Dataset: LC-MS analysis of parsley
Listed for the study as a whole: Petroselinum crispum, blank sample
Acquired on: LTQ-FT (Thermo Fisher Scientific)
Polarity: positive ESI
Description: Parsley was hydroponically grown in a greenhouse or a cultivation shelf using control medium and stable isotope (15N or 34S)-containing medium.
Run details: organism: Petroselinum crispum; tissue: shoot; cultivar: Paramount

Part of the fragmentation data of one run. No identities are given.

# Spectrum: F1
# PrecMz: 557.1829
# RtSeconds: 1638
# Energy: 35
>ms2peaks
395.1742 : 1000 | 539.1667 : 173 | 423.1890 : 160 | 307.9333 : 109 | 521.4120 : 89
427.4904 : 84 | 455.3931 : 70 | 425.2281 : 58 | 421.1850 : 55 | 493.1104 : 55
380.3250 : 54 | 539.8918 : 49 | 379.3340 : 47 | 511.0659 : 42

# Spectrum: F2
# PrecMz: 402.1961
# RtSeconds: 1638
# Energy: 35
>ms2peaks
240.0376 : 1000 | 345.0816 : 500 | 356.1721 : 385 | 385.2329 : 370 | 339.0787 : 357
384.3369 : 349 | 358.1427 : 348 | 270.2318 : 290 | 336.2580 : 278 | 366.7809 : 260
380.0016 : 214 | 279.3134 : 207 | 153.0478 : 195 | 135.8675 : 180

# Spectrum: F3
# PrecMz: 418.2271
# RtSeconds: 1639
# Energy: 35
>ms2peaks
400.1542 : 1000 | 175.0962 : 401 | 337.0992 : 309 | 193.0053 : 160 | 319.0454 : 61
382.2493 : 52 | 336.3657 : 39 | 301.2159 : 32

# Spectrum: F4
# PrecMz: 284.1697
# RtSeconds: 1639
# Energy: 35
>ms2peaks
266.1862 : 1000 | 270.0501 : 564 | 265.3062 : 397 | 239.1567 : 395 | 247.2335 : 312
239.9621 : 305 | 177.0901 : 283 | 266.9720 : 281 | 195.1341 : 274 | 104.9867 : 241
194.1871 : 224 | 95.0395 : 222 | 167.0640 : 213 | 238.0149 : 203

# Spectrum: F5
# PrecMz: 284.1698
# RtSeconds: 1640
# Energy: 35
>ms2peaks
266.1700 : 1000 | 265.2367 : 422 | 267.0709 : 376 | 194.9825 : 327 | 248.2764 : 232
242.0708 : 209 | 270.2326 : 208 | 239.0697 : 190 | 238.0964 : 186 | 249.0584 : 164
149.0751 : 138 | 176.9683 : 121 | 135.1238 : 104 | 111.1199 : 102

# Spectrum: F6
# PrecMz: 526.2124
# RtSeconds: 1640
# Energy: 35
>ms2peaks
508.1068 : 1000 | 364.1237 : 770 | 346.1451 : 523 | 516.8674 : 473 | 366.9960 : 385
394.0377 : 348 | 436.1454 : 280 | 482.2470 : 184 | 257.9756 : 174 | 300.2838 : 166
336.0985 : 164 | 407.9619 : 157 | 450.9256 : 140 | 350.0183 : 134

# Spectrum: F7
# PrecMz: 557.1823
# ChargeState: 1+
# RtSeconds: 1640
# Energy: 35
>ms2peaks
395.2357 : 1000 | 384.6583 : 139 | 423.0277 : 126 | 354.0229 : 122 | 540.5305 : 115
539.1201 : 95 | 441.6917 : 91 | 338.0266 : 80 | 425.0422 : 75 | 379.2836 : 70
376.3662 : 62 | 428.3407 : 55 | 263.1994 : 49 | 509.4893 : 44

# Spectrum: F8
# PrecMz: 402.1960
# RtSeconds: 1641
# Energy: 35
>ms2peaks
384.1577 : 1000 | 385.1900 : 947 | 259.0193 : 343 | 270.1451 : 311 | 359.1414 : 307
241.1652 : 277 | 240.1552 : 222 | 356.1125 : 171 | 358.1194 : 170 | 272.2538 : 168
282.7950 : 153 | 386.9132 : 142 | 202.9475 : 131 | 302.1812 : 125

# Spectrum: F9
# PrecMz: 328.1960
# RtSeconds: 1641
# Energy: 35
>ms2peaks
121.0230 : 1000 | 310.3398 : 290 | 148.9450 : 279 | 293.0119 : 101 | 311.0920 : 80
166.0897 : 74 | 292.3381 : 71 | 102.8991 : 62 | 282.1195 : 57 | 231.1428 : 31

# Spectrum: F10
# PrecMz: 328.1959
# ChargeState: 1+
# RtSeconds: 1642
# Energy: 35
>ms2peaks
121.0265 : 1000 | 148.8822 : 174 | 310.1875 : 168 | 311.1052 : 111 | 102.9831 : 106
283.0894 : 89 | 282.0326 : 56 | 292.1013 : 48 | 309.3578 : 43 | 292.9141 : 40
166.1193 : 39

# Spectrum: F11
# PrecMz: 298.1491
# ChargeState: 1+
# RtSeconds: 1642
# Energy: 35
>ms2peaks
121.0018 : 1000 | 282.1689 : 807 | 283.0306 : 326 | 286.0626 : 255 | 138.0138 : 237
246.1127 : 60 | 103.0154 : 50 | 135.9706 : 49 | 263.9731 : 47 | 161.9698 : 42
203.8691 : 31

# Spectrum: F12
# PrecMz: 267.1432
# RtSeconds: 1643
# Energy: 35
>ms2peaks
248.9711 : 1000 | 221.1557 : 554 | 231.1110 : 255 | 258.2437 : 246 | 251.0795 : 194
222.0443 : 170 | 207.2144 : 116 | 178.9619 : 112 | 193.2306 : 111 | 239.0687 : 85
217.0828 : 85 | 249.9219 : 82 | 203.2305 : 72 | 171.0187 : 68

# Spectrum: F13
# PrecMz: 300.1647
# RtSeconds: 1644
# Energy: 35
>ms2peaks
120.9709 : 1000 | 282.8493 : 510 | 282.1185 : 353 | 138.0558 : 143 | 286.1533 : 134
246.1373 : 53 | 291.3005 : 31 | 103.0448 : 31

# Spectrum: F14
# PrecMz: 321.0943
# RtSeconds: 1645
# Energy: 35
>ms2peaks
303.1147 : 1000 | 236.1220 : 162 | 285.0576 : 162 | 158.0912 : 153 | 159.0690 : 125
231.0821 : 122 | 209.1323 : 112 | 162.9997 : 104 | 286.0731 : 99 | 140.9554 : 98
275.1566 : 98 | 312.2793 : 91 | 297.7570 : 74 | 292.9942 : 73

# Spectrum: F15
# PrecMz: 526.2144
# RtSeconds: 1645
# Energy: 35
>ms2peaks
508.3904 : 1000 | 364.1815 : 779 | 507.7858 : 728 | 482.4521 : 587 | 322.0886 : 437
384.8046 : 375 | 353.0302 : 356 | 301.2190 : 242 | 229.7737 : 241 | 360.8555 : 234
262.2471 : 216 | 427.9360 : 201 | 394.1111 : 185 | 202.0267 : 185

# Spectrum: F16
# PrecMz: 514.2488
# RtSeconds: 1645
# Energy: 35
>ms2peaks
496.2530 : 1000 | 478.5335 : 212 | 258.8519 : 207 | 433.2496 : 197 | 350.0309 : 178
443.7958 : 164 | 366.3270 : 158 | 344.3684 : 125 | 166.9362 : 123 | 275.0818 : 115
334.3765 : 109 | 352.1964 : 103 | 459.7614 : 102 | 391.2489 : 91

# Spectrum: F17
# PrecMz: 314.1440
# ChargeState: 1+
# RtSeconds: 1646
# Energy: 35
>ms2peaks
296.6917 : 1000 | 134.8366 : 430 | 121.0154 : 30

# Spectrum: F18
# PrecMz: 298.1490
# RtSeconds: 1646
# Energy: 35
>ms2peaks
118.8421 : 1000 | 263.0971 : 490 | 180.0914 : 378 | 165.9888 : 371 | 135.9224 : 281
100.8925 : 188 | 289.2677 : 126 | 252.0723 : 82 | 183.9653 : 37

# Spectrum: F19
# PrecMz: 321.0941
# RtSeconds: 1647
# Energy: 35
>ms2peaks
303.2133 : 1000 | 274.8125 : 449 | 158.0450 : 240 | 261.1825 : 221 | 275.7200 : 217
159.0319 : 192 | 285.2751 : 182 | 311.1475 : 171 | 236.0993 : 160 | 262.0503 : 158
302.1022 : 148 | 255.1644 : 128 | 203.1783 : 122 | 187.2334 : 111

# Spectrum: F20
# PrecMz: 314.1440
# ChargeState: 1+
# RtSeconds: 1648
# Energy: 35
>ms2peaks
296.6913 : 1000 | 134.8777 : 417 | 295.7158 : 95 | 120.9885 : 54

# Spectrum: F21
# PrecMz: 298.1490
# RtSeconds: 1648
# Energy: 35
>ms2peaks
118.8690 : 1000 | 280.2588 : 887 | 263.0486 : 500 | 166.0078 : 423 | 135.9889 : 253
180.0176 : 222 | 280.9531 : 187 | 100.9000 : 168 | 279.3233 : 130 | 252.0768 : 100
289.0879 : 88 | 184.1564 : 75 | 156.0463 : 59 | 181.0527 : 42

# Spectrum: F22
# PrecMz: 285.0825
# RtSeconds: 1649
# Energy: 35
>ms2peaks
152.9449 : 1000 | 267.1897 : 58

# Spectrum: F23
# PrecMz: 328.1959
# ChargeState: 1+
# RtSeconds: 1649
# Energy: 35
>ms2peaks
121.0034 : 1000 | 311.0972 : 611 | 122.0283 : 553 | 252.8795 : 444 | 250.9544 : 306
312.0493 : 184 | 283.0577 : 151 | 320.0644 : 134 | 149.0477 : 107 | 103.0788 : 100
271.0992 : 86 | 293.1947 : 75 | 175.0471 : 75 | 150.8448 : 66

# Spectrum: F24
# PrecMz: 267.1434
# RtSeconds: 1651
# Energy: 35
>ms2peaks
249.1154 : 1000 | 221.0892 : 516 | 239.1122 : 283 | 250.1330 : 191 | 207.1371 : 164
225.1589 : 145 | 168.9306 : 123 | 185.1611 : 115 | 205.9813 : 110 | 201.9848 : 70
150.8490 : 70 | 210.8020 : 60 | 165.1571 : 58 | 144.9447 : 55

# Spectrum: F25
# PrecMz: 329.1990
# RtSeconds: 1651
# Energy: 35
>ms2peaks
120.9570 : 1000 | 311.2434 : 595 | 122.0693 : 465 | 253.0672 : 413 | 251.0211 : 305
312.0455 : 235 | 283.1090 : 180 | 271.2131 : 125 | 150.8705 : 91 | 103.0353 : 81
267.1754 : 59 | 293.1385 : 56 | 285.1224 : 55 | 175.0337 : 55

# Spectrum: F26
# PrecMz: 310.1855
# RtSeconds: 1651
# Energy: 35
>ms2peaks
292.0681 : 1000 | 180.9900 : 537 | 293.0362 : 173 | 264.1069 : 122 | 235.1009 : 96
301.1766 : 89 | 164.1284 : 68 | 146.0891 : 59 | 213.1641 : 51 | 251.1041 : 42
147.9922 : 34 | 220.9504 : 34 | 224.8662 : 32 | 274.1684 : 32

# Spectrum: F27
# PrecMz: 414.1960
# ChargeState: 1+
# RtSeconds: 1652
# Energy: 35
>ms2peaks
338.8188 : 1000 | 321.0119 : 520 | 398.1021 : 168 | 320.2549 : 132 | 338.1657 : 80
398.8652 : 73 | 254.1752 : 68 | 317.1202 : 60 | 223.0538 : 58 | 302.9889 : 51
353.1315 : 37 | 162.9240 : 36 | 369.9585 : 30

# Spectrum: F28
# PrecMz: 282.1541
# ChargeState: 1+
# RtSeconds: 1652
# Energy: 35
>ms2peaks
264.2905 : 1000 | 85.0365 : 784 | 102.9921 : 264 | 236.2106 : 229 | 266.0325 : 128
238.0203 : 121 | 246.2345 : 90 | 273.1832 : 90 | 173.9961 : 88 | 228.8580 : 73
199.9558 : 63 | 186.1516 : 55 | 225.7885 : 54 | 192.9795 : 47

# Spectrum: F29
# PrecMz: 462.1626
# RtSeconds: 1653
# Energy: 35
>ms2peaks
426.3904 : 1000 | 444.0572 : 612 | 166.1007 : 481 | 312.9163 : 413 | 207.0503 : 385
192.9225 : 340 | 151.0767 : 329 | 444.9768 : 232 | 416.1812 : 146 | 427.1643 : 124
399.2542 : 120 | 286.0443 : 119 | 430.1151 : 104 | 366.0408 : 102

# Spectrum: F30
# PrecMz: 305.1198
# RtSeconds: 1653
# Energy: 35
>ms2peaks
143.0014 : 1000 | 287.1790 : 300 | 203.0498 : 282 | 259.0558 : 151 | 184.9282 : 106
181.9829 : 69 | 245.1163 : 51 | 216.0588 : 45 | 286.1115 : 43 | 269.0848 : 36
263.9064 : 33

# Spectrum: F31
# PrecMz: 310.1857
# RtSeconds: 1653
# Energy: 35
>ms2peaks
292.0404 : 1000 | 180.9065 : 510 | 163.9890 : 179 | 293.0775 : 151 | 301.1049 : 97
213.2135 : 96 | 264.1816 : 71 | 275.0225 : 70 | 282.9508 : 53 | 265.9967 : 36
113.0295 : 35 | 225.1151 : 34 | 128.0482 : 33 | 136.1580 : 32

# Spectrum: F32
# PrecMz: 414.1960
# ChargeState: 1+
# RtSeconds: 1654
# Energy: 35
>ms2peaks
338.8292 : 1000 | 321.1037 : 402 | 397.9741 : 234 | 338.2211 : 231 | 398.8023 : 127
335.0901 : 119 | 254.1318 : 97 | 162.9208 : 88 | 302.9016 : 84 | 351.9100 : 57
352.9349 : 50 | 380.4070 : 45 | 144.9092 : 45 | 317.2145 : 42

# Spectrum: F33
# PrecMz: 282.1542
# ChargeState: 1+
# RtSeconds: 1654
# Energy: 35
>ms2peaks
264.0887 : 1000 | 84.9470 : 444 | 265.0877 : 375 | 236.0020 : 288 | 102.9632 : 274
229.0078 : 105 | 168.0706 : 94 | 219.1205 : 93 | 254.1647 : 92 | 246.1924 : 87
238.3022 : 82 | 272.7570 : 75 | 161.8068 : 72 | 221.9124 : 65

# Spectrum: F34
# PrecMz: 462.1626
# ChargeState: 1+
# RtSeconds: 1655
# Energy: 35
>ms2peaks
444.1244 : 1000 | 193.0250 : 471 | 207.0503 : 468 | 166.1516 : 396 | 250.8935 : 343
312.8528 : 316 | 444.8993 : 250 | 150.9429 : 249 | 300.0399 : 205 | 452.7017 : 192
265.0565 : 171 | 224.9129 : 167 | 208.1174 : 158 | 194.0850 : 156

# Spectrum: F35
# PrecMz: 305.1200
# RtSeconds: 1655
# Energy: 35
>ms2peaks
143.0092 : 1000 | 287.2265 : 238 | 185.0625 : 141 | 259.0782 : 125 | 203.1772 : 119
182.1394 : 59 | 268.8613 : 44 | 288.1260 : 40 | 175.0705 : 39 | 263.9368 : 33

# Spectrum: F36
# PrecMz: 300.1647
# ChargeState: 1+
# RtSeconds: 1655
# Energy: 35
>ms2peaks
283.1577 : 1000 | 286.0916 : 833 | 121.9900 : 601 | 121.0676 : 548 | 284.0619 : 414
139.0775 : 185 | 273.2742 : 157 | 287.1267 : 137 | 169.0534 : 109 | 233.0581 : 97
259.2879 : 89 | 241.0324 : 79 | 246.9947 : 70 | 137.9261 : 62

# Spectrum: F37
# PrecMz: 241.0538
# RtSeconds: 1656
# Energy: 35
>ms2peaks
222.9482 : 1000 | 134.9453 : 47 | 100.9888 : 45

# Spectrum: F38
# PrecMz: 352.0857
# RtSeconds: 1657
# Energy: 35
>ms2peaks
189.9677 : 1000 | 172.0001 : 118

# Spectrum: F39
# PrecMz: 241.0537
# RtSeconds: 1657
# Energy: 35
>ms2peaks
222.9476 : 1000 | 100.9863 : 57 | 134.9000 : 47

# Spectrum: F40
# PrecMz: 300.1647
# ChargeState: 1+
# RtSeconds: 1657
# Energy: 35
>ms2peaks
285.9935 : 1000 | 283.1602 : 596 | 121.0242 : 282 | 284.0231 : 266 | 122.0294 : 230
169.0119 : 130 | 139.1090 : 106 | 287.1680 : 103 | 233.0749 : 77 | 291.9531 : 66
257.0638 : 54 | 220.1024 : 51 | 254.9273 : 47 | 258.2934 : 41

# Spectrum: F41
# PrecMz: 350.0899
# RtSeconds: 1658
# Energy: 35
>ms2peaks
187.9581 : 1000 | 169.9480 : 138

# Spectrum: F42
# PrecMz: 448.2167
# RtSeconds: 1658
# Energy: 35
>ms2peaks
166.0123 : 1000 | 263.1759 : 190 | 430.3965 : 68 | 339.0695 : 41

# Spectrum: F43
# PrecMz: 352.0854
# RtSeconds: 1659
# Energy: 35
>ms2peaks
189.9497 : 1000 | 171.9502 : 147

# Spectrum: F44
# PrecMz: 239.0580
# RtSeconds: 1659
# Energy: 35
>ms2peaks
221.0293 : 1000 | 132.9915 : 56 | 100.9220 : 55

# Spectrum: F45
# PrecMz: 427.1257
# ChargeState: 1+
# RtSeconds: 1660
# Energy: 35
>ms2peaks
408.8077 : 1000 | 214.0870 : 646 | 409.4250 : 580 | 213.0417 : 428 | 352.1950 : 281
265.1781 : 273 | 311.2227 : 268 | 380.8858 : 231 | 418.3911 : 175 | 417.2563 : 155
345.0063 : 141 | 310.0438 : 125 | 246.1637 : 119 | 392.1541 : 118

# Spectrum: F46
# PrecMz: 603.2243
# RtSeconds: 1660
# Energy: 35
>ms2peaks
585.0989 : 1000 | 559.3812 : 182 | 441.1517 : 174 | 473.2894 : 165 | 337.3422 : 154
410.4976 : 110 | 365.2722 : 102 | 322.9687 : 96 | 467.9131 : 93 | 554.4340 : 92
335.9742 : 85 | 244.9696 : 83 | 320.3691 : 79 | 363.3304 : 78

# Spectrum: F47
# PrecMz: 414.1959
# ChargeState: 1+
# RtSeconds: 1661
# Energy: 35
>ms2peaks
198.9583 : 1000 | 396.7951 : 635 | 294.9226 : 576 | 217.0575 : 506 | 396.0052 : 459
229.0135 : 265 | 264.7537 : 223 | 367.7048 : 174 | 132.0160 : 171 | 378.8568 : 170
252.0790 : 156 | 152.9390 : 140 | 360.9721 : 120 | 247.0056 : 116

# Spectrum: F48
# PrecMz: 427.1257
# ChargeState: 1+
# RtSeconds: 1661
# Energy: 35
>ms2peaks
214.1483 : 1000 | 409.1353 : 399 | 417.8946 : 385 | 362.2475 : 279 | 383.0312 : 275
213.0349 : 256 | 246.9508 : 242 | 352.2043 : 216 | 265.0890 : 209 | 408.2831 : 207
391.3151 : 190 | 311.2862 : 155 | 351.3448 : 148 | 312.2640 : 118

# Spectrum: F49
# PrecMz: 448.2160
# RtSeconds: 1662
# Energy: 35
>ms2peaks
166.0023 : 1000 | 263.1483 : 284 | 430.2851 : 62

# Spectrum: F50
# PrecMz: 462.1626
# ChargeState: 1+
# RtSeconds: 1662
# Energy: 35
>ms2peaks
427.4397 : 1000 | 445.2963 : 906 | 287.0535 : 335 | 426.4525 : 321 | 301.1988 : 303
417.1274 : 284 | 359.7525 : 248 | 299.8621 : 197 | 423.9504 : 196 | 334.1631 : 191
285.0037 : 154 | 404.9254 : 133 | 390.2794 : 131 | 428.0884 : 131

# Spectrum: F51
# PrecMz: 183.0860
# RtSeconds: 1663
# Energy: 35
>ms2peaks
164.9496 : 1000 | 146.9980 : 549 | 141.9423 : 104 | 128.9339 : 86 | 68.9173 : 34
110.9833 : 31

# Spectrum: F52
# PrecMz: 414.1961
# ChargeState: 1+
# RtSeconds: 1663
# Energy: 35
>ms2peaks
199.0421 : 1000 | 396.4583 : 704 | 295.0961 : 346 | 229.2607 : 196 | 217.0328 : 182
131.9316 : 177 | 252.1712 : 148 | 368.0829 : 117 | 259.1332 : 117 | 325.9621 : 100
234.1604 : 99 | 354.0285 : 98 | 397.2966 : 91 | 247.0790 : 80

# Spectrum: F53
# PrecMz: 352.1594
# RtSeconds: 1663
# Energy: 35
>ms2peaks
189.9883 : 1000 | 171.9870 : 132

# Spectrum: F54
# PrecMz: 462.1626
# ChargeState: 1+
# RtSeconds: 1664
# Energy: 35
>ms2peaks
427.8276 : 1000 | 427.1955 : 783 | 417.0401 : 429 | 340.0998 : 269 | 193.0529 : 266
334.0367 : 247 | 190.8968 : 235 | 287.1487 : 213 | 445.0681 : 193 | 207.0769 : 177
348.0987 : 155 | 208.0886 : 154 | 311.9905 : 152 | 193.9809 : 148

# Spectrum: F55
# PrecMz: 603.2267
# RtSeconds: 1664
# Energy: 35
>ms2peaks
585.2729 : 1000 | 480.0679 : 700 | 320.9127 : 589 | 441.3195 : 491 | 273.1826 : 420
272.0656 : 406 | 495.4313 : 367 | 285.8098 : 365 | 514.3316 : 347 | 503.2833 : 345
471.0345 : 334 | 438.1078 : 309 | 494.2730 : 286 | 440.0317 : 275

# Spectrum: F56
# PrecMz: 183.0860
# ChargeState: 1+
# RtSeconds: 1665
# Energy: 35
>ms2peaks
164.9558 : 1000 | 146.8951 : 558 | 128.9021 : 103 | 141.9201 : 60 | 69.0252 : 37
104.9009 : 36

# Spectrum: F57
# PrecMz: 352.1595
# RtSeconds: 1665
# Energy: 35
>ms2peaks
189.9758 : 1000 | 171.9625 : 132

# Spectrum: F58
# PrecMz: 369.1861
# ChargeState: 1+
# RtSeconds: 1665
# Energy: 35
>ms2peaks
351.2978 : 1000 | 327.2324 : 568 | 323.1890 : 478 | 189.0947 : 450 | 129.9381 : 408
286.9308 : 402 | 203.1114 : 319 | 288.2193 : 247 | 273.8517 : 226 | 334.0782 : 214
352.1736 : 162 | 267.0751 : 142 | 167.0867 : 129 | 328.9474 : 116

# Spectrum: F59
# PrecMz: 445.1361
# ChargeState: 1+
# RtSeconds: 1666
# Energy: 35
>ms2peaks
283.1689 : 1000 | 427.2851 : 125 | 312.2584 : 69 | 281.2015 : 61 | 307.1718 : 32

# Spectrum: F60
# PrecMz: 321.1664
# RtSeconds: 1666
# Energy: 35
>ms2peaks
236.0911 : 1000
